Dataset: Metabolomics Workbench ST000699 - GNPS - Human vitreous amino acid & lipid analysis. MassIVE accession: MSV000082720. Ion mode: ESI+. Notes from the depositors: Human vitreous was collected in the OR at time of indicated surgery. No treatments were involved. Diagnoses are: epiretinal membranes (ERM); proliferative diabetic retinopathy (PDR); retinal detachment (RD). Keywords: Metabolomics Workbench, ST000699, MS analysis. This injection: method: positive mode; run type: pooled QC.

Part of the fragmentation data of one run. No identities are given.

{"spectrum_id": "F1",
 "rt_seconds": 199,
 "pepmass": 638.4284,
 "mz": [59.0632,638.4274],
 "intensity": [0.25,1.00]}

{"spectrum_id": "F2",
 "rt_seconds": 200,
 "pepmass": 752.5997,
 "mz": [184.0712,220.1667,221.1738,222.1872,250.1777,266.1699,294.1666,362.3014,391.2810,408.3088,623.3392],
 "intensity": [0.06,0.11,0.38,0.04,0.31,0.14,0.05,0.12,0.17,1.00,0.04]}

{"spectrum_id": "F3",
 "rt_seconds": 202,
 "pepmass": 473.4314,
 "mz": [59.0618,88.1124,413.2642,414.2652,414.2836,420.4004,473.4297],
 "intensity": [0.11,1.00,0.31,0.13,0.04,0.05,0.59]}

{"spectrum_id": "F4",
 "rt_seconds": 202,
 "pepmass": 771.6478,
 "mz": [175.1464,184.0746,228.1921,386.3114,413.2630,488.3775,521.3744,638.3501,711.4747,711.4943,754.4639,771.6411],
 "intensity": [0.06,0.04,0.11,0.04,1.00,0.05,0.12,0.15,0.16,0.07,0.08,0.47]}

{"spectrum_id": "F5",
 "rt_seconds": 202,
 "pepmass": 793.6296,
 "mz": [157.0842,177.0918,221.1707,244.1996,250.1782,266.1685,386.3225,391.2879,408.3090,552.3326,637.2309,659.3318,671.3781,673.4092,689.4686,731.3491,731.4541,751.3600,758.4466,775.5429,776.5612,793.6324],
 "intensity": [0.17,0.19,0.36,0.12,0.35,0.17,0.15,1.00,0.55,0.12,0.13,0.20,0.20,0.35,0.20,0.35,0.21,0.21,0.29,0.29,0.29,0.55]}

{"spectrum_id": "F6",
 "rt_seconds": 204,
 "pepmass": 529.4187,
 "mz": [59.0635,113.0946,139.1237,267.1571,297.1307,315.1505,323.2247,349.2439,350.2438,357.2371,367.2509,368.2551,373.2690,409.2140,409.2752,409.3981,445.3777,469.2877,469.3241,471.2523,494.3901,529.4222],
 "intensity": [0.25,0.06,0.12,0.04,0.05,0.05,0.04,0.14,0.05,0.04,0.04,0.04,0.04,0.08,0.13,0.14,0.04,0.16,0.07,0.06,0.04,1.00]}

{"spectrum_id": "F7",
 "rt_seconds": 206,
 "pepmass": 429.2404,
 "mz": [59.0628,341.0181,429.2427],
 "intensity": [0.10,0.13,1.00]}

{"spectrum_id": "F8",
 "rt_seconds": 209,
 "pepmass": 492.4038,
 "mz": [102.1281,251.0519,307.1114,363.1747,419.2359,475.2932,492.4000],
 "intensity": [1.00,0.04,0.14,0.32,0.17,0.25,0.32]}

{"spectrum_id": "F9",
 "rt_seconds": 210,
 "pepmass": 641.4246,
 "mz": [219.1739],
 "intensity": [1.00]}

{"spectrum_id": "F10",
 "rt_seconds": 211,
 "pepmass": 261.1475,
 "mz": [56.9684,71.9503,98.9752,99.9800,116.9864,139.9982,141.0023,158.9916,159.0303,160.0029,160.0375,177.0062,177.0408,178.0131,178.0451,184.8959,201.0270,201.0674,220.0178,220.0550],
 "intensity": [0.06,0.05,1.00,0.21,0.15,0.22,0.37,0.38,0.08,0.32,0.05,0.08,0.11,0.13,0.05,0.08,0.04,0.08,0.09,0.12]}

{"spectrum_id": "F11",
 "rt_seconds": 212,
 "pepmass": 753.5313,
 "mz": [251.1275,363.2535,391.2731,413.2680,535.2626,693.3682,735.5298],
 "intensity": [0.05,0.43,0.08,1.00,0.05,0.06,0.08]}

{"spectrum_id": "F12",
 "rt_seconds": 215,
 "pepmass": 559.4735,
 "mz": [59.0636,151.0974,250.1704,279.2330,355.2810,356.2958,383.3181,384.3148,398.2846,398.3128,429.2339,499.2059,499.3163,500.3181,517.3210,523.4461,541.4536,541.4745,542.3518,559.4714],
 "intensity": [0.02,0.03,0.01,0.01,0.06,0.04,0.02,0.03,0.03,0.01,0.02,0.02,0.02,0.03,0.02,0.02,0.04,0.02,0.01,1.00]}

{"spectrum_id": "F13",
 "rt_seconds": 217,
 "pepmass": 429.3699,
 "mz": [59.0628,59.0790,69.0701,88.1150,147.0672,165.0909,341.0108,341.0250,394.3625],
 "intensity": [1.00,0.16,0.04,0.08,0.06,0.27,0.05,0.15,0.11]}

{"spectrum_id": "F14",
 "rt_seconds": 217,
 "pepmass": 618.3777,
 "mz": [88.1115,119.0869,413.2596,536.3834,559.1626,559.1926,618.3804],
 "intensity": [0.34,0.07,0.06,0.02,0.12,0.05,1.00]}

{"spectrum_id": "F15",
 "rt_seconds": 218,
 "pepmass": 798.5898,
 "mz": [149.0235,167.0332,261.1482,279.1602,391.2835,780.5533,798.5841],
 "intensity": [0.17,0.06,0.06,0.09,1.00,0.19,0.08]}

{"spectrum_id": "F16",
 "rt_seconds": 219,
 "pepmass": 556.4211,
 "mz": [119.0836,133.0661,177.0903,371.2102,373.1001,405.2100,494.2411,539.2797,539.4080,556.4222],
 "intensity": [0.04,0.09,0.70,0.15,0.03,0.05,0.09,0.07,0.09,1.00]}

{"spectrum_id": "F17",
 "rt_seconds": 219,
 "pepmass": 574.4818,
 "mz": [184.1460,277.2196,279.2284,357.2878,383.3219,385.3225,427.3576,437.3431,455.3579,473.3658,521.4301,539.4097,539.4444,557.4515,557.4846,574.4850],
 "intensity": [0.06,0.20,0.22,0.05,0.08,0.10,0.04,0.04,0.05,0.24,0.23,0.06,0.19,1.00,0.06,0.66]}

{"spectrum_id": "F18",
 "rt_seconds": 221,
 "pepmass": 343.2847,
 "mz": [57.0729,71.0853,73.0331,101.0249,105.0362,113.1368,119.0351,163.0721,222.9655,231.1591,259.9987,282.9915],
 "intensity": [0.23,0.39,0.13,1.00,0.24,0.08,0.72,0.59,0.31,0.43,0.41,0.26]}

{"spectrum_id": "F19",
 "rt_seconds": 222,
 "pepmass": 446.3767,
 "mz": [164.0794,165.0909,229.1756,257.1686,285.1716,327.2488,341.2278,405.3141,411.2829,411.3493,419.9259,428.3624,429.2581,446.3776],
 "intensity": [0.07,0.08,0.05,0.07,0.18,0.16,0.13,0.04,0.09,0.63,0.04,1.00,0.04,0.35]}

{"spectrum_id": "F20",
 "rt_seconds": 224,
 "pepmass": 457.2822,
 "mz": [173.0416,276.9328,285.1736,323.2273,337.2419,341.2357,345.1642,355.2564,355.2687,397.2628,397.2974,401.2244,415.2592,415.2837,440.2688,457.2867],
 "intensity": [0.05,0.04,0.08,0.75,0.16,0.18,0.11,0.07,0.04,0.18,0.24,0.40,0.05,0.08,0.05,1.00]}

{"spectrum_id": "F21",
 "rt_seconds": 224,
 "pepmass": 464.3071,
 "mz": [74.0985,165.0885,171.1399,181.0246,361.0313,423.3235,429.0829,441.3281,447.1145,447.2868,447.3921,464.3116],
 "intensity": [0.09,0.10,0.08,0.05,0.08,0.11,0.07,0.05,0.06,1.00,0.17,0.17]}

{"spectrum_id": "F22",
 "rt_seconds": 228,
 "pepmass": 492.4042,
 "mz": [102.1281,307.1092,363.1728,419.2345,475.2983,492.4047],
 "intensity": [1.00,0.06,0.14,0.09,0.20,0.31]}

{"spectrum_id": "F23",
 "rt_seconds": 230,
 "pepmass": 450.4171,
 "mz": [59.0629,60.0653,60.0815,151.0971,347.3150,415.3534,415.3681,433.3784],
 "intensity": [1.00,0.15,0.05,0.13,0.41,0.25,0.05,0.30]}

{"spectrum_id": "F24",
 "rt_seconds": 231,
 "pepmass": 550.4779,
 "mz": [204.9780,318.0916,318.1125,336.1217,378.2581,489.2378,490.2501,490.2764,493.0828,508.2684,509.2130,533.3076,533.4525,550.4832],
 "intensity": [0.05,0.16,0.05,0.26,0.14,0.12,0.22,0.50,0.12,0.41,0.16,0.08,1.00,0.09]}

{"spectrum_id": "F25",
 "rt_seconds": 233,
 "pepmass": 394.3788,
 "mz": [59.0631,149.0226,150.0268,151.0283,152.0313,195.1221,377.3276,394.3795],
 "intensity": [1.00,0.16,0.18,0.20,0.08,0.13,0.13,0.45]}

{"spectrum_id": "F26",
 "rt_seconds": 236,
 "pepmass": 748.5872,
 "mz": [149.0256,184.0728,219.1746,341.0894,358.3054,358.3623,391.2769,413.2649,506.2029,507.1893,653.1142,675.1965,688.4157,731.2519],
 "intensity": [0.08,0.28,0.04,0.14,0.13,0.06,0.05,1.00,0.07,0.13,0.07,0.07,0.13,0.15]}

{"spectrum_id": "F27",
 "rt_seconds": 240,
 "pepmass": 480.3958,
 "mz": [88.1130,89.1162,90.1191,207.0322,223.0622,235.1728,281.0488,297.0864,319.2607,371.1033,392.2852,403.3535,414.2613,417.3707,417.3906,427.3419,427.3725,445.1129,445.3641,445.4033,463.3797,480.3893],
 "intensity": [1.00,0.44,0.07,0.09,0.09,0.06,0.20,0.13,0.06,0.06,0.06,0.16,0.14,0.22,0.06,0.05,0.06,0.05,0.72,0.08,0.05,0.84]}

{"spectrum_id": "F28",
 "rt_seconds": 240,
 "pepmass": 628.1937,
 "mz": [223.0632,266.9994,281.0500,285.0141,297.0807,341.0182,355.0698,371.1007,429.0904,445.1206,593.1575,611.1632,628.1937],
 "intensity": [0.21,0.15,0.16,0.04,0.08,0.15,0.88,1.00,0.15,0.29,0.07,0.05,0.54]}

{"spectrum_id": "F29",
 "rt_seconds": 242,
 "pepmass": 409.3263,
 "mz": [71.0862,113.1332,149.0228,150.0261,167.0335,168.0366,279.1579,280.1622,392.2863,409.3289],
 "intensity": [0.04,0.04,1.00,0.49,0.15,0.09,0.06,0.11,0.54,0.28]}

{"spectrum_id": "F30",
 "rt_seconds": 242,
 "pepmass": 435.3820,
 "mz": [88.1120,372.3289,435.3869],
 "intensity": [0.45,0.10,1.00]}

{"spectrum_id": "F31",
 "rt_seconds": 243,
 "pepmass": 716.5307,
 "mz": [133.0680,149.0197,167.0329,177.0902,309.2108,325.3274,326.3418,391.2820,503.2787,614.1782,672.3690,699.4039,716.5303],
 "intensity": [0.01,0.02,0.02,0.17,0.02,0.02,0.05,0.03,0.03,0.01,0.01,0.01,1.00]}

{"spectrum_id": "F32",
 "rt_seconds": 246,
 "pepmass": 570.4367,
 "mz": [133.0635,177.0903,371.2090,489.4688,517.4611,535.4653,553.4758,570.4360],
 "intensity": [0.05,0.63,0.11,0.03,0.06,0.03,0.04,1.00]}

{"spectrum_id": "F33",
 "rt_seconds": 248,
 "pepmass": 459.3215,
 "mz": [69.0465,149.0215,167.0277,256.9680,338.9672,354.9051,459.3235],
 "intensity": [1.00,0.15,0.05,0.05,0.10,0.04,0.80]}

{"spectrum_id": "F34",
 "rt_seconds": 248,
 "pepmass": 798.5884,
 "mz": [149.0233,167.0338,261.1484,279.1591,391.2845,798.5777],
 "intensity": [0.19,0.07,0.04,0.09,1.00,0.11]}

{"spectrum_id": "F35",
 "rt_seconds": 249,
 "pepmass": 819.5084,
 "mz": [184.0696,429.2408,801.5826],
 "intensity": [0.05,1.00,0.15]}

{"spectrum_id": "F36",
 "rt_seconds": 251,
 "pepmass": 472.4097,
 "mz": [59.0626,102.1284,301.1405,413.2663,414.2688,437.3960,472.4104],
 "intensity": [0.17,0.05,0.05,1.00,0.20,0.04,0.34]}

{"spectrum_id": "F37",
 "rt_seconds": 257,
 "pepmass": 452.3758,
 "mz": [59.0616,133.0863,156.1377,174.1482,239.1465,351.2573,369.2682,411.2798,417.3692,429.2834,435.3643,435.3952,452.3722],
 "intensity": [0.02,0.03,0.02,0.09,0.11,0.33,0.12,0.07,0.03,0.02,0.05,0.02,1.00]}

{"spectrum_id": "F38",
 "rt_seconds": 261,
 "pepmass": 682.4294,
 "mz": [88.1122,119.0855,133.0642,237.1635,279.1201,307.1176,411.1790,441.1880,531.2759,545.2576,641.2754,659.2838,665.3461,682.4232],
 "intensity": [0.05,0.17,0.19,0.14,0.06,0.18,0.18,0.18,0.17,0.15,0.94,0.05,1.00,0.66]}

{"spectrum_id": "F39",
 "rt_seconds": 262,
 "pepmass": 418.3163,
 "mz": [155.1426,229.1432,229.1799,256.9588,257.1769,257.2081,341.2223,383.3126,383.3517,418.3191],
 "intensity": [0.06,0.08,0.36,0.05,0.09,0.12,0.06,1.00,0.09,0.25]}

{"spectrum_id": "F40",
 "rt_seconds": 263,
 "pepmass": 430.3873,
 "mz": [57.0729,88.1120,98.0983,116.1058,156.1374,174.1479,297.2774,395.3490,412.3681,413.3582,430.3876],
 "intensity": [0.01,0.01,0.01,0.01,0.04,0.12,0.12,0.03,0.01,0.01,1.00]}

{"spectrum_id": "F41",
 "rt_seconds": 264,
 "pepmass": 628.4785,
 "mz": [102.1269,119.0837,133.0855,135.0801,177.0926,223.0634,281.0492,341.0201,355.0710,355.2817,371.0993,415.2293,415.2506,439.3774,445.1273,467.4115,485.3452,587.3674,593.1669,611.1644,611.4303,628.4813],
 "intensity": [0.02,0.04,0.03,0.02,0.17,0.04,0.03,0.03,0.17,0.04,0.15,0.04,0.02,0.03,0.04,0.10,0.07,0.02,0.04,0.02,0.26,1.00]}

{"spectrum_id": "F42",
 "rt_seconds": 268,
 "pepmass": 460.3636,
 "mz": [57.0717,69.0468,127.1109,155.1443,271.1898,299.1869,299.2188,327.2065,327.2502,355.2854,363.3058,443.2664,460.3579],
 "intensity": [0.05,0.07,0.13,0.07,0.66,0.17,0.96,0.04,0.32,0.43,0.04,0.12,1.00]}

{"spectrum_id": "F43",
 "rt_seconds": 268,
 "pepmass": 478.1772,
 "mz": [73.0486,207.0323,221.0841,223.0634,225.0428,265.0201,266.9986,281.0508,285.0108,297.0824,299.0594,355.0691,371.1021,461.1533,478.1780],
 "intensity": [0.05,0.17,0.21,0.29,0.06,0.04,0.23,0.71,0.06,0.38,0.09,0.78,1.00,0.04,0.22]}

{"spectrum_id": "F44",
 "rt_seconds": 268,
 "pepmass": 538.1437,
 "mz": [207.0309,223.0615,225.0419,281.0507,297.0808,299.0607,503.1131,521.1161,538.1418],
 "intensity": [0.36,0.96,0.18,1.00,0.12,0.33,0.12,0.41,0.33]}

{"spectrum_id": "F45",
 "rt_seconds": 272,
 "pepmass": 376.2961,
 "mz": [98.9746,141.0877,201.1487,215.1249,225.1123,229.1696,256.9648,267.2679,272.1725,274.9714,316.0060,334.0142,341.1933,341.2293,341.3078,359.2994,359.3168,374.2737,376.2921],
 "intensity": [0.03,0.04,0.04,0.03,0.05,0.04,0.37,0.03,0.06,0.06,0.07,0.05,0.03,0.25,0.18,0.03,0.05,0.18,1.00]}

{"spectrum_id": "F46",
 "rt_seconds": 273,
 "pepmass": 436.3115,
 "mz": [149.0253,374.2737,376.2874,394.2986,419.3147,436.3076],
 "intensity": [0.04,0.06,0.55,0.18,0.02,1.00]}

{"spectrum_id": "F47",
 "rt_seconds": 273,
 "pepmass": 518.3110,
 "mz": [128.1217,180.9766,181.0855,327.2508,328.2552,329.2596,355.2766,356.2905,357.2282,357.2881,360.3222,399.2668,421.3567,458.2998,476.2948,518.3135],
 "intensity": [0.06,0.09,0.07,0.18,0.15,0.24,0.14,0.30,0.19,0.33,0.91,0.04,0.05,0.07,0.04,1.00]}

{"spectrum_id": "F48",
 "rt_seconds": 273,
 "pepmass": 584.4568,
 "mz": [89.0596,121.0652,133.0614,133.0808,160.0890,177.0901,194.1075,219.1992,247.0064,371.1932,371.2103,441.3107,487.3590,567.4164,567.4528,584.4498],
 "intensity": [0.04,0.02,0.06,0.02,0.01,0.31,0.08,0.04,0.03,0.06,0.08,0.03,0.03,0.16,0.10,1.00]}

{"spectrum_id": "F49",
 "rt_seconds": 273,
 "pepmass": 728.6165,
 "mz": [113.1334,149.0233,167.0337,261.1463,279.1584,391.2830],
 "intensity": [0.04,0.31,0.10,0.05,0.11,1.00]}

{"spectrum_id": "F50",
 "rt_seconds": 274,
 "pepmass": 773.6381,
 "mz": [184.0736,376.2894,391.2928,419.3124,435.3479,435.4175,436.3083,436.3417,436.3621,475.2571,711.4688,773.6458],
 "intensity": [0.48,0.09,0.10,0.06,0.05,0.08,1.00,0.15,0.10,0.08,0.09,0.68]}

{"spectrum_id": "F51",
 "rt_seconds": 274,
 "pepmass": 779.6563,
 "mz": [262.2560,360.3224,389.3587,441.2870,441.3493,442.2950,442.3208,442.3743,779.6552],
 "intensity": [0.08,1.00,0.14,0.43,0.14,0.05,0.90,0.11,0.29]}

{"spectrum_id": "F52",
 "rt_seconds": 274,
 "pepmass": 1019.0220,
 "mz": [343.3503,344.3492,681.6826,1019.0200],
 "intensity": [0.04,0.92,1.00,0.18]}

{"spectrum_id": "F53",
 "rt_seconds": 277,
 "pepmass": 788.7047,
 "mz": [184.0732,451.2706,451.3740,770.5670,788.7029],
 "intensity": [0.09,0.05,1.00,0.43,0.12]}

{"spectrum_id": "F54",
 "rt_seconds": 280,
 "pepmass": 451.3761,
 "mz": [59.0623,60.0675,60.0708,83.0891,88.1159,102.1238,283.1670,451.3824],
 "intensity": [0.12,0.04,0.03,0.02,0.02,0.01,0.03,1.00]}

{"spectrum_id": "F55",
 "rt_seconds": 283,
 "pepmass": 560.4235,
 "mz": [88.1131,125.0984,327.2511,399.2716,560.4229],
 "intensity": [0.35,0.04,0.12,0.54,1.00]}

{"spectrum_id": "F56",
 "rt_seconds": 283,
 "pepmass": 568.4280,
 "mz": [119.0847,133.0995,145.1048,147.1256,157.1007,159.1160,169.0996,171.1113,173.1286,187.1455,197.1309,199.1481,209.1321,225.0601,338.2567,430.3163,476.3618,511.1933,512.1818,515.4488,550.4220,568.4274],
 "intensity": [0.05,0.03,0.03,0.02,0.05,0.02,0.04,0.02,0.04,0.02,0.02,0.03,0.03,0.03,0.08,0.03,0.12,0.03,0.16,0.04,0.03,1.00]}

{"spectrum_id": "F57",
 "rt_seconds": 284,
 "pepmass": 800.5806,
 "mz": [184.0725,782.5670,800.5767],
 "intensity": [0.23,1.00,0.60]}

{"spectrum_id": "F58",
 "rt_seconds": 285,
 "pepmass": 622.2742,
 "mz": [215.1426,223.0519,224.0550,271.2055,272.2087,279.1144,280.1184,335.1776,336.1810,397.0590,398.0608,433.1545,434.1583,453.1228,454.1257,509.1856,510.1890,565.2485,566.2518],
 "intensity": [0.05,0.20,0.09,0.08,0.11,0.14,0.12,0.12,0.16,0.05,0.04,0.04,0.05,0.18,0.28,0.38,1.00,0.12,0.68]}

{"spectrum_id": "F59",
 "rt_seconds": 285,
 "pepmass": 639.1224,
 "mz": [223.0520,271.2054,279.1149,335.1772,336.1804,453.1227,454.1262,509.1859,510.1898,565.2482,566.2521,621.3104,622.3143],
 "intensity": [0.12,0.06,0.10,0.09,0.04,0.16,0.08,0.45,0.33,0.24,0.25,0.78,1.00]}

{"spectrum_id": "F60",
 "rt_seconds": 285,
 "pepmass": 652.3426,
 "mz": [223.0523,279.1169,335.1786,433.1500,453.1280,454.1174,509.1835,510.1870,565.2437,621.3097,622.3151,635.2867,652.3493],
 "intensity": [0.06,0.06,0.07,0.07,0.08,0.07,0.25,0.27,0.07,1.00,0.12,0.08,0.51]}
